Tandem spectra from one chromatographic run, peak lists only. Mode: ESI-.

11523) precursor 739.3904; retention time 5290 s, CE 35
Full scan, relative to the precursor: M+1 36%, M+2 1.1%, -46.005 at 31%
very strong (above 50% of base peak): 693.336 | strong (20-50%): 279.314 | medium (5-20%): 249.250	459.405	461.227	477.258 | weak (below 5%): 621.357	631.133	675.303	695.184	720.227	721.094

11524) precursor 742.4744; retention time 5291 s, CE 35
very strong (above 50% of base peak): 505.221	506.363 | medium (5-20%): 277.332 | weak (below 5%): 227.187	278.281	279.251	280.306	281.340	413.994	415.354	478.443	622.043	695.874	696.583

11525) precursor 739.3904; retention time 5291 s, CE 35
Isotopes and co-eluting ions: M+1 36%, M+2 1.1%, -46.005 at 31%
very strong (above 50% of base peak): 279.263	694.388 | strong (20-50%): 693.629 | medium (5-20%): 280.295	459.255 | weak (below 5%): 443.518	444.243	477.197	478.667	668.483	678.072	695.036	722.631	731.117

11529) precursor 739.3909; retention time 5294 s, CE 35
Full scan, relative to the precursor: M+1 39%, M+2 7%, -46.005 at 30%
very strong (above 50% of base peak): 279.202	694.401 | strong (20-50%): 693.416 | medium (5-20%): 280.308	459.527 | weak (below 5%): 249.197	250.172	277.311	347.260	413.406	460.890	477.274	480.438	634.946

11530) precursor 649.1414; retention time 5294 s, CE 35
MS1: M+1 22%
very strong (above 50% of base peak): 605.265 | medium (5-20%): 503.499	588.280	589.437	602.450	603.164	613.660	631.445 | weak (below 5%): 561.386	565.467	573.186	580.395	611.705	629.200

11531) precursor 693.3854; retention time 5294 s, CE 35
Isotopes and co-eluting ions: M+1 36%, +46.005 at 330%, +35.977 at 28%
very strong (above 50% of base peak): 443.317	461.352 | medium (5-20%): 207.179	225.185	243.105	249.043	674.687	675.713 | weak (below 5%): 279.279	299.210	439.337	612.476	640.253	655.331

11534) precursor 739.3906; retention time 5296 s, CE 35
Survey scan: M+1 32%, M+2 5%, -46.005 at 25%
very strong (above 50% of base peak): 279.324	694.308 | strong (20-50%): 693.233 | medium (5-20%): 280.344	459.423	461.027 | weak (below 5%): 401.301	434.894	477.377	480.343	485.533	696.203	721.488	737.112

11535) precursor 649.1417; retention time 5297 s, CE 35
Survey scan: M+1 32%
very strong (above 50% of base peak): 605.268 | medium (5-20%): 589.464	631.140 | weak (below 5%): 256.308	269.019	313.247	350.973	519.210	563.071	564.764	587.683	606.651	607.294	630.253

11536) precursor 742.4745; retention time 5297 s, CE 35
very strong (above 50% of base peak): 505.258	506.380 | medium (5-20%): 277.321 | weak (below 5%): 253.282	280.227	281.331	393.007	413.235	487.332	507.621	684.896	696.385	697.209

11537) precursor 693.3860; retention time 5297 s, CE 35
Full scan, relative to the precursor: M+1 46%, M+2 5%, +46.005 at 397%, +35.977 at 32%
very strong (above 50% of base peak): 461.377 | strong (20-50%): 443.284 | medium (5-20%): 225.169	249.276 | weak (below 5%): 207.135	243.221	292.938	299.263	462.375	591.145	625.914	633.527	674.676	675.419

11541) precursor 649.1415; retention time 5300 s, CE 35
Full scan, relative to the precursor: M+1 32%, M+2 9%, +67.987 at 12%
very strong (above 50% of base peak): 605.156 | medium (5-20%): 589.314	602.924 | weak (below 5%): 321.210	387.336	518.057	546.477	548.298	556.064	558.557	575.291	616.386	620.421	630.139

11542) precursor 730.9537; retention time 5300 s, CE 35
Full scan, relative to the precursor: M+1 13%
very strong (above 50% of base peak): 331.076	481.100	651.969	694.397 | strong (20-50%): 269.044	307.303	381.153	431.048	499.232	693.598	699.194	709.886	711.096	713.727

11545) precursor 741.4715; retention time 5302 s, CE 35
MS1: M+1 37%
very strong (above 50% of base peak): 505.362 | medium (5-20%): 277.285	279.248	695.318 | weak (below 5%): 253.271	280.346	413.273	487.279	723.216

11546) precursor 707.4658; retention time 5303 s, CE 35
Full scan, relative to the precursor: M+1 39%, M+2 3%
very strong (above 50% of base peak): 277.258 | medium (5-20%): 429.079	445.291	447.378	616.814	631.497	649.222	663.195	687.179 | weak (below 5%): 249.180	254.938	475.410	553.214	623.182

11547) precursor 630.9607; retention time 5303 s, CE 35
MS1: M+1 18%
very strong (above 50% of base peak): 281.111	331.010	369.103	430.926	585.194	610.858	612.611 | strong (20-50%): 289.144	381.043	562.247	563.292	573.376	599.359	613.451

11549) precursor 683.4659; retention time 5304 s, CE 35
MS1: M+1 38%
very strong (above 50% of base peak): 277.314 | strong (20-50%): 255.183 | medium (5-20%): 423.336	427.152	447.327	653.426 | weak (below 5%): 297.317	428.413	474.859	567.242	625.262	636.796	663.165	665.479

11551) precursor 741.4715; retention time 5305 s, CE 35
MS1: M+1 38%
very strong (above 50% of base peak): 505.372 | medium (5-20%): 277.302	279.178 | weak (below 5%): 253.268	280.323	413.258	487.359	583.171	695.418

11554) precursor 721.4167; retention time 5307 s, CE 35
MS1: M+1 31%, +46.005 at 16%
very strong (above 50% of base peak): 703.318 | medium (5-20%): 291.236	461.311	484.360	485.510	677.428 | weak (below 5%): 255.309	373.313	447.154	467.561	483.307	527.351	559.380	637.648

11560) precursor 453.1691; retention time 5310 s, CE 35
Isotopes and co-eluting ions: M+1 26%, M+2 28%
very strong (above 50% of base peak): 175.036	407.332 | strong (20-50%): 355.295	399.045 | medium (5-20%): 273.218	313.178	339.413	357.187	381.272	391.454	408.439	409.394	417.154	435.430

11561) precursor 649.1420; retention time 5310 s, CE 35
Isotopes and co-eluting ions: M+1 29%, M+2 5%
very strong (above 50% of base peak): 606.217 | medium (5-20%): 411.411	590.302	603.426	631.085	632.113 | weak (below 5%): 282.190	397.366	398.346	415.438	480.528	521.430	560.286	614.362

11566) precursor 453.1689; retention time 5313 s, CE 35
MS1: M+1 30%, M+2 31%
very strong (above 50% of base peak): 175.057	355.146	407.262 | strong (20-50%): 255.272	339.265	399.100	435.199 | medium (5-20%): 271.277	283.286	313.162	357.184	391.411	409.110	417.175

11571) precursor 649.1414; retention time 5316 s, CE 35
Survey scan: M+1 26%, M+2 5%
very strong (above 50% of base peak): 606.259 | medium (5-20%): 255.311	395.037	604.873	612.984	631.424	632.215 | weak (below 5%): 314.352	337.387	448.824	483.171	592.695	601.971	603.475

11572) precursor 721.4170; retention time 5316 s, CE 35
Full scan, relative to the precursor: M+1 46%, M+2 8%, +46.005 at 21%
very strong (above 50% of base peak): 703.490 | medium (5-20%): 291.186	467.293	484.359	485.511 | weak (below 5%): 253.138	255.319	447.150	483.277	508.925	526.828	609.457	677.444	685.692

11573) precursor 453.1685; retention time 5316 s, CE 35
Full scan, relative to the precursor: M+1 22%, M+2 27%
very strong (above 50% of base peak): 175.035	355.175 | strong (20-50%): 407.372 | medium (5-20%): 255.304	313.353	329.173	339.187	391.418	395.027	399.073	406.693	409.369	417.304	434.911

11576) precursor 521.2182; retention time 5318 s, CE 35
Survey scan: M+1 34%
very strong (above 50% of base peak): 235.065	285.234 | strong (20-50%): 191.049	270.160	284.074	477.420	502.507	503.467 | medium (5-20%): 176.164	209.196	255.319	433.205	504.326	505.501

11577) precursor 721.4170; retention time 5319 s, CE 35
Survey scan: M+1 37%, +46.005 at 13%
very strong (above 50% of base peak): 703.357 | medium (5-20%): 291.261	467.380	484.385	527.345 | weak (below 5%): 253.120	255.292	461.343	483.293	485.372	509.277	658.921	674.944	677.474

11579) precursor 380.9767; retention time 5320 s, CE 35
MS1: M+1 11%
very strong (above 50% of base peak): 337.261	363.238 | strong (20-50%): 119.110	168.911	335.359	362.175 | medium (5-20%): 231.105	307.145	321.326	338.092	339.258	344.272	353.101	365.372

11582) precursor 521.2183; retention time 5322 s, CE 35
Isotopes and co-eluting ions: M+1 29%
very strong (above 50% of base peak): 235.087 | strong (20-50%): 191.054	284.169	285.242	502.357	503.372 | medium (5-20%): 164.007	176.083	209.143	213.016	270.234	311.246	477.254	504.317

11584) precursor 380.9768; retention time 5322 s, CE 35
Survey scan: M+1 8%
very strong (above 50% of base peak): 168.951	337.199	363.147 | strong (20-50%): 231.037	249.227	321.231	353.407	362.165	365.146 | medium (5-20%): 210.771	254.191	291.039	313.137	354.186

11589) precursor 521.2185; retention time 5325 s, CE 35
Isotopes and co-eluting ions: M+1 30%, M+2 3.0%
very strong (above 50% of base peak): 235.047	285.238 | strong (20-50%): 191.077	270.235	284.179	477.363	502.501	503.398 | medium (5-20%): 163.949	176.002	208.966	226.993	311.225	505.434

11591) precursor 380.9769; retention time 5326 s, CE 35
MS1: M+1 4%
very strong (above 50% of base peak): 363.210 | strong (20-50%): 119.038	181.027	231.131	249.139	320.999	362.226 | medium (5-20%): 168.980	295.772	297.153	335.281	338.299	352.279	366.284

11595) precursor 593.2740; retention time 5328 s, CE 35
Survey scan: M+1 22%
very strong (above 50% of base peak): 315.146 | strong (20-50%): 223.133	241.006	277.186	299.102	575.520 | medium (5-20%): 333.156	341.263	461.192	473.146	547.340	557.244	577.510 | weak (below 5%): 339.388

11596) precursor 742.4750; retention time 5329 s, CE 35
very strong (above 50% of base peak): 505.272 | strong (20-50%): 506.302 | medium (5-20%): 277.288	278.305 | weak (below 5%): 253.281	279.272	293.124	412.342	413.347	487.359	596.464	656.208	696.602	722.726

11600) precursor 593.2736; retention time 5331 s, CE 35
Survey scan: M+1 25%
very strong (above 50% of base peak): 240.977	315.121 | strong (20-50%): 223.044	299.018	549.408	575.384 | medium (5-20%): 277.320	333.172	460.975	473.458	547.100	573.139	576.288	578.437

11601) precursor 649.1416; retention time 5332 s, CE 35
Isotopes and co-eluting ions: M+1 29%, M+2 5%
very strong (above 50% of base peak): 605.289 | medium (5-20%): 460.944	543.805	602.642	603.887	613.357	631.128 | weak (below 5%): 269.279	313.330	366.981	523.631	544.864	563.440	630.510

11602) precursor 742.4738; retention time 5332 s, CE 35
very strong (above 50% of base peak): 505.310 | strong (20-50%): 506.393 | medium (5-20%): 277.155 | weak (below 5%): 226.888	253.260	254.205	279.319	413.228	414.329	595.520	674.281	695.935	724.089

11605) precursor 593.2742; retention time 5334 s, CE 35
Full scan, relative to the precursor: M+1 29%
very strong (above 50% of base peak): 315.101 | strong (20-50%): 223.074	241.146	277.282	299.017 | medium (5-20%): 284.229	333.233	473.003	531.514	548.792	549.512	575.220 | weak (below 5%): 171.046	508.880

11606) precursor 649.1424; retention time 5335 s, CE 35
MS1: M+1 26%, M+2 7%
very strong (above 50% of base peak): 605.321 | medium (5-20%): 594.506	603.312	631.598 | weak (below 5%): 393.099	481.354	500.984	565.268	568.253	588.283	606.394	613.710	628.949	630.287

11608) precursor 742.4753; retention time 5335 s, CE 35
very strong (above 50% of base peak): 505.286 | strong (20-50%): 506.259 | medium (5-20%): 277.335	278.323 | weak (below 5%): 280.348	281.228	487.431	488.298	665.635	680.644	695.289	722.465	724.234	725.227

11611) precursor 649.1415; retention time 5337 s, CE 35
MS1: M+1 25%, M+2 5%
very strong (above 50% of base peak): 605.280 | weak (below 5%): 325.112	354.187	379.310	409.191	455.254	480.432	571.653	588.536	591.955	595.564	608.566	621.130	631.748

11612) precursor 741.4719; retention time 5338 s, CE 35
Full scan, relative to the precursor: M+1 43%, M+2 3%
very strong (above 50% of base peak): 505.378 | medium (5-20%): 277.254 | weak (below 5%): 253.244	413.229	723.979

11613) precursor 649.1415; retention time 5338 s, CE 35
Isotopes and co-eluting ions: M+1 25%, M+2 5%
very strong (above 50% of base peak): 606.277 | strong (20-50%): 464.238	603.502	605.608	631.532 | medium (5-20%): 303.358	394.070	488.999	492.234	510.473	537.382	539.155	598.523	632.503

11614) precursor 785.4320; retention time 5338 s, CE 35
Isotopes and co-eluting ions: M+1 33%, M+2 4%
very strong (above 50% of base peak): 454.302	455.306 | strong (20-50%): 609.149	623.128	725.407	739.013	749.570	766.915	767.549	768.475 | medium (5-20%): 507.246	511.553	755.354	775.900

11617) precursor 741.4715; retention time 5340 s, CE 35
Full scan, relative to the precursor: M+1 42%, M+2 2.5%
very strong (above 50% of base peak): 505.314 | medium (5-20%): 277.200 | weak (below 5%): 253.308	279.289	413.310	722.741

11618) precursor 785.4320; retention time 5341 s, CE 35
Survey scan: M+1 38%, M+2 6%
very strong (above 50% of base peak): 454.001	455.115	749.470 | strong (20-50%): 609.075	707.575	739.267	767.404 | medium (5-20%): 427.312	533.199	579.141	610.115	740.767	752.924	764.951

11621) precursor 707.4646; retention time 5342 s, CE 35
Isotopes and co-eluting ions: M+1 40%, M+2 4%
very strong (above 50% of base peak): 277.220	279.340	457.325 | strong (20-50%): 475.305	689.121 | medium (5-20%): 221.225	429.380	445.248	447.421	471.391	572.657	647.621	661.189	663.048

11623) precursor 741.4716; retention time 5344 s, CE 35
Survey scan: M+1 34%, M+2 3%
very strong (above 50% of base peak): 505.283 | medium (5-20%): 279.207 | weak (below 5%): 253.245	413.286	463.123	487.114

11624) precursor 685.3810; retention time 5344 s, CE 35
very strong (above 50% of base peak): 279.293 | strong (20-50%): 255.259	639.121 | medium (5-20%): 249.211	277.253	423.256 | weak (below 5%): 249.865	405.353	407.346	424.118	467.445	485.279	593.786	667.310

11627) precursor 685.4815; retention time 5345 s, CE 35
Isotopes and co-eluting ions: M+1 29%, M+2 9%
very strong (above 50% of base peak): 279.281 | medium (5-20%): 227.181	255.287	423.352	424.239	640.175 | weak (below 5%): 249.291	253.135	256.323	581.156	582.383	596.538

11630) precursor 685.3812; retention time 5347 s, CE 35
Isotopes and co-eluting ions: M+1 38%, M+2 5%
very strong (above 50% of base peak): 279.329	639.025 | strong (20-50%): 255.315 | medium (5-20%): 249.299	277.275	278.256	423.332 | weak (below 5%): 280.187	407.077	429.525	447.797	484.760	485.415	667.633

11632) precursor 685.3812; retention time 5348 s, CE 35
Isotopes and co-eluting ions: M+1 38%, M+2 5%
very strong (above 50% of base peak): 279.216 | medium (5-20%): 255.212	280.316	423.347	640.209 | weak (below 5%): 249.210	250.125	277.297	424.212	429.180	450.295	476.696	639.333	667.411

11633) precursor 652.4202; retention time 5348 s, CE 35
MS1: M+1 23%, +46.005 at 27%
very strong (above 50% of base peak): 217.154	255.216 | strong (20-50%): 452.436 | medium (5-20%): 410.417	414.179	549.788	568.509	589.348	590.643	608.255	616.717	634.256	635.749 | weak (below 5%): 606.904

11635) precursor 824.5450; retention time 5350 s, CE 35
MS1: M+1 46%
very strong (above 50% of base peak): 764.397 | weak (below 5%): 277.249	779.997

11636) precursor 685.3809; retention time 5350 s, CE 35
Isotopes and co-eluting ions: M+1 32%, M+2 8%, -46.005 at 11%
very strong (above 50% of base peak): 279.328	639.045 | strong (20-50%): 249.287	255.276 | medium (5-20%): 277.288	278.291	407.062	423.338	485.208 | weak (below 5%): 389.001	429.375	581.497	621.504	667.364

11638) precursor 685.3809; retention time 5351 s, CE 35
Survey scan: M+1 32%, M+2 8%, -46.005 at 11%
very strong (above 50% of base peak): 279.264 | medium (5-20%): 280.312	423.255	640.079 | weak (below 5%): 227.193	249.128	253.239	256.284	355.313	408.355	424.413	630.221	639.207	642.048

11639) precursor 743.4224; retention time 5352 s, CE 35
very strong (above 50% of base peak): 507.284 | strong (20-50%): 506.440 | medium (5-20%): 279.348	505.336 | weak (below 5%): 253.183	277.236	412.308	413.284	415.253	483.384

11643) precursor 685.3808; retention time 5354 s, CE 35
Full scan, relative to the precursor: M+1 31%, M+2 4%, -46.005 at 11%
very strong (above 50% of base peak): 279.257 | medium (5-20%): 249.256	423.200	639.075	640.174 | weak (below 5%): 227.283	250.157	256.213	407.098	424.216	429.030	486.188	599.971

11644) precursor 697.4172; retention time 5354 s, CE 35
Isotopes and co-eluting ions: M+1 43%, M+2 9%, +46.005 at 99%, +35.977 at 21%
very strong (above 50% of base peak): 679.039 | strong (20-50%): 417.432	443.467	592.359	633.128	635.630 | medium (5-20%): 251.250	279.058	415.287	445.253	463.382	621.644	632.271	669.408

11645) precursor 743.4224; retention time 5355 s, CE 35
very strong (above 50% of base peak): 507.309 | strong (20-50%): 506.589 | medium (5-20%): 279.351	505.327 | weak (below 5%): 255.319	277.214	278.250	412.094	415.222	463.264	483.310	489.456

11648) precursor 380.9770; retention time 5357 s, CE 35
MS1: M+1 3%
very strong (above 50% of base peak): 168.936	337.274	363.253 | strong (20-50%): 119.010	230.883	321.321	362.268	365.361 | medium (5-20%): 165.055	226.123	249.095	293.253	349.022	361.159

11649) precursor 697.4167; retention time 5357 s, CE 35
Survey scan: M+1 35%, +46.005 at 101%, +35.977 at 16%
very strong (above 50% of base peak): 679.349 | strong (20-50%): 277.013	416.389	433.376	443.487 | medium (5-20%): 267.266	323.284	445.237	461.468	463.444	487.210	539.480	633.289	651.196

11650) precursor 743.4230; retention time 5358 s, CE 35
very strong (above 50% of base peak): 507.391 | strong (20-50%): 506.330 | medium (5-20%): 279.216	505.299 | weak (below 5%): 253.278	277.297	278.172	415.399	483.254	725.397

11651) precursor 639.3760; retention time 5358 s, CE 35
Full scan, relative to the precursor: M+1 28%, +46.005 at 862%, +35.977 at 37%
very strong (above 50% of base peak): 249.234	621.128 | strong (20-50%): 389.136 | medium (5-20%): 235.065	407.310	413.252	484.984	530.793	545.327	555.209	577.542	593.459	595.577	603.713

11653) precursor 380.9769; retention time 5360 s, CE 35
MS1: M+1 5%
very strong (above 50% of base peak): 169.033	230.981	295.273	345.139 | strong (20-50%): 118.977	181.150	183.090	185.223	237.294	249.174	292.986	335.375	353.227	361.217

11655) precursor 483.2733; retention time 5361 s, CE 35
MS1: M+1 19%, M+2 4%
very strong (above 50% of base peak): 255.302 | weak (below 5%): 152.928	227.067	391.279	437.169	447.351	464.862	465.568

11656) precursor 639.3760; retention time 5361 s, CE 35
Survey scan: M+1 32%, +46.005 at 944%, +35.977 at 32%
very strong (above 50% of base peak): 249.193	620.862	621.609 | strong (20-50%): 253.291	387.288	485.066	531.002	593.491 | medium (5-20%): 226.185	389.389	467.170	519.629	579.350	595.336

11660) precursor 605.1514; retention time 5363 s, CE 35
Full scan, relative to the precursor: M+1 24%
very strong (above 50% of base peak): 269.063	563.169 | strong (20-50%): 473.138	545.220 | weak (below 5%): 311.131	443.059	474.139	559.135	587.144

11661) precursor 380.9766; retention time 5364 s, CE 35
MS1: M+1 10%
very strong (above 50% of base peak): 363.322 | strong (20-50%): 118.927	169.065	231.011	280.973	307.331	319.372	335.128	336.740	362.215 | medium (5-20%): 297.339	309.016	333.283	364.179

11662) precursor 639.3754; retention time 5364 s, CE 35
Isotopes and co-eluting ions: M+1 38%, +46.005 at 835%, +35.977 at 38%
very strong (above 50% of base peak): 249.253 | strong (20-50%): 485.264	621.074 | medium (5-20%): 235.184	389.226	407.118	477.183	509.171	531.238	543.579	563.117	578.123	593.396	603.397

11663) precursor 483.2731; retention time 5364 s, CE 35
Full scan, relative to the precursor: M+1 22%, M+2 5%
very strong (above 50% of base peak): 255.301 | medium (5-20%): 152.963	227.124 | weak (below 5%): 391.159	421.470	425.653	439.523	464.780	465.495

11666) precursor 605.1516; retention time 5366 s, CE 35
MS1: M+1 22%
very strong (above 50% of base peak): 269.078	563.203 | strong (20-50%): 473.178	545.189 | medium (5-20%): 311.119	443.176 | weak (below 5%): 455.322	587.347

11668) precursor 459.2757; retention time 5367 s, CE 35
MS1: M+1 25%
very strong (above 50% of base peak): 144.926 | medium (5-20%): 163.022	415.343	441.039 | weak (below 5%): 223.120	315.366	323.167	369.416	387.379	391.189	399.232	416.976	423.115	431.223

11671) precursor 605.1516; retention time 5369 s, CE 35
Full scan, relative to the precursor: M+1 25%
very strong (above 50% of base peak): 269.120	563.213 | strong (20-50%): 473.144	545.290 | weak (below 5%): 311.141	431.466	443.065	455.221	587.065

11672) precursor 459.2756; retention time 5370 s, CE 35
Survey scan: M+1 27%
very strong (above 50% of base peak): 144.959 | medium (5-20%): 313.195	441.326 | weak (below 5%): 163.054	205.076	253.260	385.181	397.677	415.496	439.089	450.776

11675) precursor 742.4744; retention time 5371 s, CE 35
very strong (above 50% of base peak): 505.225	506.369 | medium (5-20%): 277.249	278.269 | weak (below 5%): 253.229	279.165	281.251	412.339	413.233	657.976	682.423	710.339	723.605	724.534

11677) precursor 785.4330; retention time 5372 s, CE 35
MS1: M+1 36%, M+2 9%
very strong (above 50% of base peak): 454.261	707.443 | strong (20-50%): 343.127	455.124	505.183	749.605 | medium (5-20%): 439.400	440.173	575.508	609.253	638.804	725.580	740.996	767.477

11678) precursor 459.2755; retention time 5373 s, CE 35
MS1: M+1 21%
very strong (above 50% of base peak): 144.968 | medium (5-20%): 163.059	313.355	441.478 | weak (below 5%): 205.219	252.963	295.237	387.357	397.970	399.167	407.125	415.358	443.699

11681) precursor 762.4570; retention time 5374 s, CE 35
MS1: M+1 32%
very strong (above 50% of base peak): 702.367 | medium (5-20%): 631.364 | weak (below 5%): 393.163	716.138	718.419	742.943

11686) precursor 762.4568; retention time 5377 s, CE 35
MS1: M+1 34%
very strong (above 50% of base peak): 702.435 | medium (5-20%): 631.390 | weak (below 5%): 716.388	742.983

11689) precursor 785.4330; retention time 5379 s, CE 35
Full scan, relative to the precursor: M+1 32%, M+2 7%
very strong (above 50% of base peak): 454.217	707.226 | strong (20-50%): 455.319	748.976 | medium (5-20%): 284.988	425.306	436.454	475.430	620.291	649.384	720.993	740.470	749.857	767.647

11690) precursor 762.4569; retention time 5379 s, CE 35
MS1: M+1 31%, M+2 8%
very strong (above 50% of base peak): 702.401 | medium (5-20%): 631.333 | weak (below 5%): 277.286	703.437	716.274

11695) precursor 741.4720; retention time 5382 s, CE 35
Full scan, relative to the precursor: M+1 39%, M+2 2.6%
very strong (above 50% of base peak): 505.363 | medium (5-20%): 277.346 | weak (below 5%): 253.275	279.331	280.299	413.263	487.237	723.534

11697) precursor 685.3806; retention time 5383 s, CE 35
very strong (above 50% of base peak): 279.334 | strong (20-50%): 255.189	277.259	278.338	423.223	639.090 | medium (5-20%): 405.077	406.322	424.286 | weak (below 5%): 249.300	407.213	447.182	484.957	557.117

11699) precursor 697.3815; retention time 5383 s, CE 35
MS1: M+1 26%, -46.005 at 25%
very strong (above 50% of base peak): 651.258 | medium (5-20%): 279.315	401.381	679.392 | weak (below 5%): 253.126	416.161	463.469	500.443	522.505	531.764	629.327	650.588	653.545	678.423

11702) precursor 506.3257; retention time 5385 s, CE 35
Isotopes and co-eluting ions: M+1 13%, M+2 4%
very strong (above 50% of base peak): 281.245 | weak (below 5%): 224.095	242.073	460.134

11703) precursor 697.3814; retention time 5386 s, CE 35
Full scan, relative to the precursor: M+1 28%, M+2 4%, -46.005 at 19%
very strong (above 50% of base peak): 651.156 | medium (5-20%): 249.272	678.735	679.390 | weak (below 5%): 279.190	401.283	412.198	417.200	419.338	443.397	487.337	499.481	636.770	677.078

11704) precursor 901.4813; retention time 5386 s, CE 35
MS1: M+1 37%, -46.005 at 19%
very strong (above 50% of base peak): 855.173 | strong (20-50%): 606.840	721.403	755.592	883.616 | medium (5-20%): 269.130	485.515	623.328	640.501	825.564	857.142	880.975	881.957

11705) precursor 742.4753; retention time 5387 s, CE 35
very strong (above 50% of base peak): 505.268	506.310 | medium (5-20%): 277.339	278.220 | weak (below 5%): 253.279	279.285	311.081	412.269	413.180	461.444	516.488	535.265	706.429	724.618

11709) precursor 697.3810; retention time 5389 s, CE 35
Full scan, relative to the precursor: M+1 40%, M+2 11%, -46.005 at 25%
very strong (above 50% of base peak): 651.238 | medium (5-20%): 401.199	419.002	443.390	485.173	637.473	650.619	679.595 | weak (below 5%): 249.155	434.321	461.397	505.522	636.446	678.555

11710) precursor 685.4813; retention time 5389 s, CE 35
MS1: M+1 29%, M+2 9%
very strong (above 50% of base peak): 279.309 | medium (5-20%): 227.237	280.328	423.400	424.383 | weak (below 5%): 248.977	280.936	447.411	506.410	639.483	640.270	642.434	668.351	669.422

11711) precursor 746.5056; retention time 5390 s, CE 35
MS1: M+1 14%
very strong (above 50% of base peak): 255.162	279.239 | strong (20-50%): 280.317	415.156	416.253	507.466	509.030	510.278	682.004 | medium (5-20%): 391.414	489.598	660.238	667.910	680.870

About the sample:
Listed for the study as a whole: Petroselinum crispum, blank sample
Mass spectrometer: LTQ-FT (Thermo Fisher Scientific)
Run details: tissue: shoot; organism: Petroselinum crispum; cultivar: Paramount; treatment: greenhouse grown, 34S labeled
Data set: LC-MS analysis of parsley
